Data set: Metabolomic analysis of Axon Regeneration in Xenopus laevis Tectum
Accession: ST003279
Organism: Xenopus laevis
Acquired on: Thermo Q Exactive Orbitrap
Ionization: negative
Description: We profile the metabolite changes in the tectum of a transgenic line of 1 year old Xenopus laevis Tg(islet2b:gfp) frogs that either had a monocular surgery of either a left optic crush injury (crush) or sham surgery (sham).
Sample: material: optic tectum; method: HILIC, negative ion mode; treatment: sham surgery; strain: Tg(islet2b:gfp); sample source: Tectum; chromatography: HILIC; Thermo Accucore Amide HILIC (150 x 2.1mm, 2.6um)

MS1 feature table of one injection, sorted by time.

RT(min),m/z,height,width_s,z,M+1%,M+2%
8.26,167.9310,3.4e5,6,-,-,-
8.26,105.9593,3.3e5,10,-,-,-
8.26,189.9206,3.0e5,6,-,-,-
8.26,179.8917,2.6e5,8,-,-,-
8.26,100.9248,2.2e5,5,-,-,-
8.26,135.9701,1.8e5,16,-,-,-
8.26,118.9231,1.4e5,5,-,-,-
8.26,114.9330,1.0e5,136,-,-,-
8.26,134.8963,7.3e4,5,-,-,-
8.26,180.8918,4.2e4,4,-,-,-
8.26,173.0937,3.9e4,27,-,-,-
8.28,91.0256,3.9e4,5,-,-,-
8.30,145.9227,3.1e5,4,-,-,-
8.30,102.9557,3.0e5,7,-,-,-
8.30,80.9736,2.0e5,4,-,-,-
8.32,105.0182,5.6e5,9,-,-,-
8.32,129.0547,1.9e5,7,-,-,-
8.32,104.9527,1.2e5,4,-,-,-
8.33,135.0749,5.4e5,12,-,-,-
8.33,106.0399,4.9e5,6,-,-,-
8.33,75.0075,4.4e5,35,-,-,-
8.33,101.0232,7.8e4,57,-,-,-
8.35,174.9555,5.3e5,89,-,-,-
8.35,193.9263,1.5e5,71,-,-,-
8.35,105.0447,6.3e4,51,-,-,-
8.37,167.9310,2.8e5,12,-,-,-
8.37,186.1031,2.6e5,4,-,-,-
8.37,192.9284,1.3e5,68,-,-,-
8.37,140.9119,1.0e5,22,-,-,-
8.39,132.9225,3.5e5,6,-,-,-
8.39,100.9248,1.5e5,12,-,-,-
8.39,132.8992,1.4e5,5,-,-,-
8.40,190.9280,2.7e5,17,-,-,-
8.40,132.8669,2.4e5,10,-,-,-
8.40,136.8914,1.6e5,4,-,-,-
8.40,129.0547,1.6e5,5,-,-,-
8.40,134.8650,1.0e5,14,-,-,-
8.40,204.9438,7.5e4,38,-,-,-
8.40,122.0349,5.3e4,16,-,-,-
8.40,108.0192,4.2e4,15,-,-,-
8.40,107.0239,3.9e4,18,-,-,-
8.40,197.9628,3.5e4,32,-,-,-
8.40,110.0349,3.5e4,18,-,-,-
8.42,106.0399,7.3e5,8,1,6,-
8.42,119.9459,2.2e5,8,-,-,-
8.42,104.9527,1.1e5,22,-,-,-
8.42,145.0511,3.3e4,12,-,-,-
8.44,102.9557,3.0e5,8,-,-,-
8.44,83.0238,1.7e5,6,-,-,-
8.44,109.0396,7.8e4,16,-,-,-
8.44,136.0507,4.1e4,18,-,-,-
8.44,68.0129,3.7e4,13,-,-,-
8.46,135.0749,4.5e5,17,-,-,-
8.46,162.8384,3.8e5,5,-,-,-
8.46,80.9736,2.1e5,14,-,-,-
8.46,129.0547,1.8e5,15,-,-,-
8.46,132.8669,1.1e5,8,-,-,-
8.46,90.9793,4.5e4,4,-,-,-
8.46,156.0558,3.7e4,4,-,-,-
8.46,132.0557,3.6e4,22,-,-,-
8.47,173.0844,1.3e5,9,-,-,-
8.51,128.9586,1.8e5,13,-,-,-
8.52,135.8938,3.1e5,9,-,-,-
8.52,119.9459,2.4e5,15,-,-,-
8.52,91.0117,5.5e4,5,-,-,-
8.54,90.9866,3.3e4,7,-,-,-
8.56,105.0182,6.9e5,16,-,-,-
8.56,102.9557,2.9e5,6,-,-,-
8.56,188.9713,1.4e5,23,-,-,-
8.59,140.9852,4.5e5,38,-,-,-
8.59,288.9093,7.4e4,21,-,-,-
8.63,105.9593,4.3e5,16,-,-,-
8.63,132.8669,1.8e5,7,-,-,-
8.63,135.9701,1.2e5,10,-,-,-
8.63,286.9512,4.4e4,24,-,-,-
8.63,258.9165,4.0e4,65,-,-,-
8.65,82.9529,4.5e5,25,-,-,-
8.65,142.9281,2.1e5,5,-,-,-
8.65,131.9147,1.9e5,22,-,-,-
8.65,189.9206,1.9e5,14,-,-,-
8.65,173.0844,1.7e5,27,-,-,-
8.65,100.9248,1.3e5,12,-,-,-
8.65,144.9765,4.6e4,14,-,-,-
8.66,167.9311,3.2e5,21,-,-,-
8.66,102.9557,2.2e5,3,-,-,-
8.66,158.9778,2.0e5,6,-,-,-
8.66,128.9586,1.8e5,23,-,-,-
8.66,156.0559,4.7e4,13,-,-,-
8.66,196.9009,4.6e4,7,-,-,-
8.68,116.9198,5.6e5,12,1,7,-
8.68,145.9227,5.6e5,18,-,-,-
8.68,135.8939,5.1e5,7,1,5,31
8.68,132.9225,4.9e5,7,-,-,-
8.68,105.9593,4.5e5,6,-,-,-
8.68,186.1032,3.1e5,46,-,-,-
8.68,132.8992,2.5e5,6,-,-,-
8.68,135.9701,1.7e5,12,-,-,-
8.68,117.9180,1.6e5,8,-,-,-
8.68,272.8836,1.1e5,20,-,-,-
8.68,133.9226,5.4e4,7,-,-,-
8.68,100.9323,5.2e4,9,-,-,-
8.68,307.9904,5.2e4,7,-,-,-
8.68,188.9492,4.5e4,7,-,-,-
8.68,174.9333,4.1e4,9,-,-,-
8.70,256.9196,9.1e4,25,-,-,-
8.70,142.9808,4.4e4,9,-,-,-
8.72,286.9124,1.7e5,44,-,-,-
8.72,235.9536,1.0e5,24,-,-,-
8.72,91.0137,4.2e4,15,-,-,-
8.73,80.9736,1.7e5,23,-,-,-
8.73,140.9118,9.6e4,9,-,-,-
8.75,90.9792,3.6e4,5,-,-,-
8.77,135.0749,3.9e5,9,-,-,-
8.77,102.9557,2.8e5,7,-,-,-
8.77,83.0238,1.6e5,5,-,-,-
8.77,104.9527,9.2e4,13,-,-,-
8.77,122.0349,7.1e4,4,-,-,-
8.77,136.0507,5.3e4,4,-,-,-
8.77,107.0238,4.8e4,5,-,-,-
8.79,119.9459,2.4e5,4,-,-,-
8.79,92.9737,5.9e4,43,-,-,-
8.79,114.9888,4.7e4,103,-,-,-
8.80,82.9529,4.8e5,8,-,-,-
8.82,142.9281,2.0e5,4,-,-,-
8.82,132.8669,1.2e5,24,-,-,-
8.82,146.9269,6.4e4,5,-,-,-
8.82,118.9258,5.0e4,25,-,-,-
8.86,102.9557,2.0e5,5,-,-,-
8.86,130.9563,1.9e5,50,-,-,-
8.86,96.9589,1.3e5,23,-,-,-
8.86,109.0396,1.1e5,6,-,-,-
8.86,136.0507,5.7e4,6,-,-,-
8.86,107.0352,4.4e4,12,-,-,-
8.86,148.0508,4.3e4,7,-,-,-
8.86,108.0192,4.0e4,14,-,-,-
8.86,125.0346,3.8e4,7,-,-,-
8.87,167.9310,2.2e5,4,-,-,-
8.87,83.0239,1.8e5,6,-,-,-
8.87,122.0350,6.3e4,6,-,-,-
8.87,68.0129,4.2e4,8,-,-,-
8.87,134.0715,3.6e4,15,-,-,-
8.87,110.0349,3.5e4,7,-,-,-
8.89,135.0749,4.3e5,8,-,-,-
8.89,129.0547,1.4e5,13,-,-,-
8.89,107.0240,7.4e4,7,-,-,-
8.89,132.9533,7.0e4,45,-,-,-
8.89,145.0511,5.6e4,7,-,-,-
8.89,134.0351,5.2e4,7,-,-,-
8.89,120.0557,4.2e4,6,-,-,-
8.89,164.0458,3.7e4,12,-,-,-
8.89,162.8416,3.5e4,10,-,-,-
8.93,130.9563,2.0e5,5,-,-,-
8.93,140.9119,1.3e5,14,-,-,-
8.93,169.8327,7.5e4,7,-,-,-
8.94,82.9529,4.7e5,4,-,-,-
8.94,170.8326,3.6e5,22,-,-,-
8.94,135.8938,3.3e5,4,-,-,-
8.94,146.9651,3.0e5,130,-,-,-
8.94,160.9753,1.8e5,13,-,-,-
8.94,179.8917,1.3e5,13,-,-,-
8.94,229.8747,1.1e5,32,-,-,-
8.96,132.8992,1.6e5,5,-,-,-
8.96,182.0220,1.2e5,24,-,-,-
8.96,135.9701,1.2e5,9,-,-,-
8.98,187.0093,1.2e5,10,-,-,-
8.98,159.8444,9.9e4,64,-,-,-
9.00,90.9935,4.6e4,21,-,-,-
9.01,75.0075,3.0e5,7,-,-,-
9.01,91.0114,5.6e4,5,-,-,-
9.03,106.0399,5.1e5,5,-,-,-
9.03,119.9459,3.6e5,16,-,-,-
9.03,161.8415,1.0e5,49,-,-,-
9.03,130.9827,8.4e4,18,-,-,-
9.05,83.0238,1.3e5,5,-,-,-
9.07,135.8938,5.7e5,4,-,-,-
9.07,130.9563,2.6e5,7,-,-,-
9.07,142.9281,2.3e5,8,-,-,-
9.07,132.8992,2.3e5,4,-,-,-
9.07,135.9701,1.3e5,16,-,-,-
9.07,169.8329,1.0e5,15,-,-,-
9.07,188.8970,7.7e4,18,-,-,-
9.07,192.9110,6.6e4,55,-,-,-
9.07,196.9011,5.1e4,7,-,-,-
9.08,168.8356,3.9e5,19,-,-,-
9.08,173.9969,4.3e4,45,-,-,-
9.08,176.8255,4.2e4,10,-,-,-
9.08,171.8336,3.9e4,8,-,-,-
9.10,165.8367,2.4e5,53,-,-,-
9.10,163.8397,2.3e5,55,-,-,-
9.10,167.8337,7.7e4,53,-,-,-
9.14,160.8413,4.6e5,10,-,-,-
9.14,162.8384,4.0e5,13,-,-,-
9.14,164.8355,1.3e5,17,-,-,-
9.14,134.8651,7.4e4,4,-,-,-
9.14,136.0507,6.8e4,14,-,-,-
9.14,286.0814,6.5e4,7,-,-,-
9.14,162.9817,6.3e4,6,-,-,-
9.15,75.0075,3.2e5,87,-,-,-
9.15,187.0094,2.3e5,12,1,6,-
9.15,129.0548,1.8e5,7,-,-,-
9.15,80.9736,1.6e5,24,-,-,-
9.15,174.9912,1.5e5,60,-,-,-
9.15,109.0397,1.4e5,7,-,-,-
9.15,226.9659,1.1e5,30,-,-,-
9.15,101.0233,7.7e4,25,-,-,-
9.15,215.8766,3.3e4,47,-,-,-
9.17,102.9557,2.1e5,26,-,-,-
9.17,146.9378,9.7e4,12,-,-,-
9.17,107.0240,5.8e4,8,-,-,-
9.19,174.9555,5.1e5,22,-,-,-
9.19,83.0239,2.5e5,5,-,-,-
9.19,159.9786,2.3e5,46,1,14,5
9.19,148.9489,9.1e4,30,1,14,38
9.19,114.9876,7.4e4,29,1,15,17
9.19,68.0129,4.8e4,6,-,-,-
9.19,216.9370,3.9e4,38,-,-,-
9.19,118.9258,3.8e4,9,-,-,-
9.19,210.9005,3.6e4,46,-,-,-
9.21,160.9754,2.8e5,22,-,-,-
9.22,168.8356,3.3e5,16,-,-,-
9.22,130.9563,2.8e5,10,-,-,-
9.22,213.8796,9.0e4,62,-,-,-
9.22,144.9984,3.9e4,53,-,-,-
9.22,162.8417,3.3e4,29,-,-,-
9.22,173.8306,3.3e4,23,-,-,-
9.24,187.0094,2.3e5,6,1,13,-
9.24,96.9589,9.3e4,5,-,-,-
9.24,134.0350,5.1e4,16,-,-,-
9.24,91.0107,4.8e4,4,-,-,-
9.26,132.9534,9.9e4,89,-,-,-
9.26,240.9817,6.9e4,47,-,-,-
9.26,162.9647,3.8e4,61,-,-,-
9.29,142.9281,1.8e5,8,-,-,-
9.29,128.9586,1.4e5,22,-,-,-
9.29,169.8333,1.1e5,6,-,-,-
9.29,142.9089,9.6e4,138,-,-,-
9.31,193.9263,1.1e5,23,-,-,-
9.31,172.0910,6.3e4,13,-,-,-
9.33,135.0749,4.8e5,35,-,-,-
9.33,129.0547,1.9e5,5,-,-,-
9.35,215.0326,3.8e5,7,1,6,34
9.35,167.9311,2.8e5,6,-,-,-
9.35,189.9311,2.2e5,24,-,-,-
9.35,167.8360,1.4e5,8,-,-,-
9.35,173.0844,1.2e5,18,1,13,-
9.35,134.8651,8.0e4,7,-,-,-
9.35,231.9316,7.3e4,8,-,-,-
9.35,243.9682,6.9e4,6,-,-,-
9.35,223.0498,5.1e4,6,-,-,-
9.35,225.0615,4.6e4,8,-,-,-
9.35,245.0435,4.5e4,8,-,-,-
9.35,249.9420,4.0e4,8,-,-,-
9.35,235.9261,3.4e4,12,-,-,-
9.36,99.9246,7.3e5,8,-,-,-
9.36,82.9529,6.2e5,17,-,-,-
9.36,132.9225,4.4e5,8,-,-,-
9.36,145.9228,4.4e5,8,1,9,-
9.36,116.9198,3.8e5,13,-,-,-
9.36,135.8939,3.1e5,8,-,-,-
9.36,186.1032,2.4e5,8,-,-,-
9.36,84.9500,2.0e5,17,-,-,-
9.36,221.0528,1.9e5,7,-,-,-
9.36,142.9281,1.9e5,6,-,-,-
9.36,132.8669,1.8e5,7,-,-,-
9.36,113.9252,1.7e5,9,-,-,-
9.36,182.0220,1.4e5,6,-,-,-
9.36,137.8909,1.3e5,9,-,-,-
9.36,131.9147,1.2e5,8,-,-,-
9.36,179.8918,1.1e5,3,-,-,-
9.36,146.9210,1.1e5,8,-,-,-
9.36,134.8640,1.1e5,8,-,-,-
9.36,169.8329,1.1e5,6,-,-,-
9.36,117.9180,1.0e5,9,-,-,-
9.36,100.9248,9.8e4,8,-,-,-
9.36,256.0497,7.3e4,9,-,-,-
9.36,229.9524,7.3e4,7,-,-,-
9.36,145.9305,6.0e4,8,-,-,-
9.36,245.9475,5.9e4,8,-,-,-
9.36,101.9403,4.9e4,8,-,-,-
9.36,171.8314,4.3e4,13,-,-,-
9.36,100.9323,4.1e4,10,-,-,-
9.36,160.9177,3.4e4,10,-,-,-
9.36,187.9414,3.4e4,7,-,-,-
9.36,231.8717,3.3e4,13,-,-,-
9.36,97.9302,3.2e4,8,-,-,-
9.40,174.9555,4.7e5,7,-,-,-
9.40,83.0239,2.3e5,3,-,-,-
9.40,122.0350,7.8e4,5,-,-,-
9.41,130.9827,8.3e4,6,-,-,-
9.45,119.9460,3.3e5,32,-,-,-
9.45,173.0036,3.6e4,70,-,-,-
9.47,90.9929,4.1e4,15,-,-,-
9.48,162.8384,1.8e5,19,-,-,-
9.50,170.8326,6.6e5,25,-,-,-
9.50,105.9593,6.0e5,12,-,-,-
9.50,132.9225,5.5e5,4,-,-,-
9.50,168.8356,4.1e5,9,-,-,-
9.50,135.8939,3.7e5,6,1,5,-
9.50,172.8296,3.6e5,59,-,-,-
9.50,186.1032,2.4e5,9,-,-,-
9.50,187.0094,2.2e5,9,-,-,-
9.50,117.9276,1.8e5,42,-,-,-
9.50,132.8992,1.8e5,4,-,-,-
9.50,174.8284,1.4e5,67,-,-,-
9.50,172.8313,1.4e5,67,-,-,-
9.50,135.9701,1.3e5,6,-,-,-
9.50,133.9227,7.0e4,13,-,-,-
9.52,174.8266,7.5e4,67,1,18,63
9.54,83.0239,3.1e5,4,-,-,-
9.54,109.0396,2.1e5,4,-,-,-
9.54,190.9280,1.7e5,20,-,-,-
9.54,136.0507,9.8e4,5,-,-,-
9.54,96.9589,9.6e4,46,-,-,-
9.54,134.0350,8.7e4,7,-,-,-
9.54,132.0558,8.0e4,5,-,-,-
9.54,145.0511,6.8e4,27,-,-,-
9.54,93.0082,6.6e4,7,-,-,-
9.54,68.0129,6.5e4,5,-,-,-
9.54,148.0508,6.3e4,8,-,-,-
9.54,164.0458,6.1e4,12,-,-,-
9.54,108.0192,5.9e4,28,-,-,-
9.54,138.0664,5.7e4,7,-,-,-
9.54,110.0349,5.1e4,18,-,-,-
9.54,84.0079,4.7e4,8,-,-,-
9.54,140.0457,4.2e4,15,-,-,-
9.54,123.0190,4.2e4,18,-,-,-
9.54,80.0242,3.9e4,4,-,-,-
9.54,96.0079,3.7e4,5,-,-,-
9.54,121.0509,3.6e4,14,-,-,-
9.54,163.0618,3.4e4,26,-,-,-
9.54,113.0346,3.4e4,6,-,-,-
9.55,174.9555,5.3e5,15,-,-,-
9.57,172.0920,5.8e4,8,-,-,-
9.57,118.9259,4.5e4,57,-,-,-
9.59,168.8356,3.5e5,9,-,-,-
9.59,130.9563,2.5e5,51,-,-,-
9.61,187.0094,2.1e5,15,-,-,-
9.61,80.9736,1.3e5,9,-,-,-
9.62,167.9311,2.5e5,17,-,-,-
9.62,132.8669,2.0e5,5,-,-,-
9.62,134.8639,1.3e5,6,-,-,-
9.62,173.0845,1.2e5,40,-,-,-
9.62,136.8622,5.8e4,6,-,-,-
9.62,239.9036,3.8e4,13,-,-,-
9.64,208.0645,5.8e5,7,1,13,35
9.64,186.1032,3.0e5,8,-,-,-
9.64,215.0326,2.9e5,8,1,5,34
9.64,135.9701,1.9e5,7,-,-,-
9.64,189.9311,1.7e5,35,-,-,-
9.64,195.9055,1.4e5,90,1,17,-
9.64,132.8993,1.3e5,5,-,-,-
9.64,235.0837,1.3e5,8,-,-,-
9.64,221.0528,1.3e5,8,-,-,-
9.64,169.8329,1.2e5,9,-,-,-
9.64,256.0498,1.0e5,7,-,-,-
9.64,100.9248,9.8e4,7,-,-,-
9.64,229.9524,8.4e4,7,-,-,-
9.64,134.8648,8.3e4,4,-,-,-
9.64,177.9025,7.7e4,9,-,-,-
9.64,196.9011,6.8e4,8,-,-,-
9.64,145.9304,6.7e4,7,-,-,-
9.64,243.9682,6.5e4,5,-,-,-
9.64,286.0813,6.2e4,8,-,-,-
9.64,231.9317,6.2e4,9,-,-,-
9.64,245.0435,5.8e4,6,-,-,-
9.64,223.0498,4.8e4,10,-,-,-
9.64,250.1119,4.1e4,6,-,-,-
9.64,156.0559,4.1e4,5,-,-,-
9.64,107.9551,4.0e4,13,-,-,-
9.64,160.9177,3.8e4,16,-,-,-
9.64,249.9419,3.7e4,7,-,-,-
9.68,83.0239,2.0e5,6,-,-,-
9.69,129.0548,1.7e5,10,-,-,-
9.69,101.0233,7.3e4,32,-,-,-
9.71,193.9263,8.7e4,7,-,-,-
9.75,99.9246,4.7e5,5,-,-,-
9.75,135.8939,2.6e5,7,-,-,-
9.75,135.9701,1.5e5,6,-,-,-
9.76,105.9593,6.2e5,8,-,-,-
9.76,82.9529,4.7e5,8,-,-,-
9.76,132.9225,4.4e5,6,-,-,-
9.76,145.9228,4.0e5,12,-,-,-
9.76,168.8356,3.3e5,15,-,-,-
9.76,167.9311,2.6e5,23,-,-,-
9.76,186.1032,2.2e5,6,-,-,-
9.76,209.9339,1.0e5,117,-,-,-
9.76,133.9227,5.6e4,7,-,-,-
9.76,172.0916,5.5e4,4,-,-,-
9.76,142.9809,4.5e4,7,-,-,-
9.76,189.0070,3.6e4,19,-,-,-
9.76,176.8254,3.5e4,7,-,-,-
9.78,172.0835,7.8e4,19,-,-,-
9.82,119.9460,3.1e5,14,-,-,-
9.83,210.9314,3.6e5,118,-,-,-
9.83,211.9310,3.7e4,53,-,-,-
9.89,83.0239,3.0e5,3,-,-,-
9.89,109.0396,1.8e5,4,-,-,-
9.89,117.9276,1.4e5,88,-,-,-
9.89,190.9280,1.2e5,6,-,-,-
9.89,132.0558,8.1e4,5,-,-,-
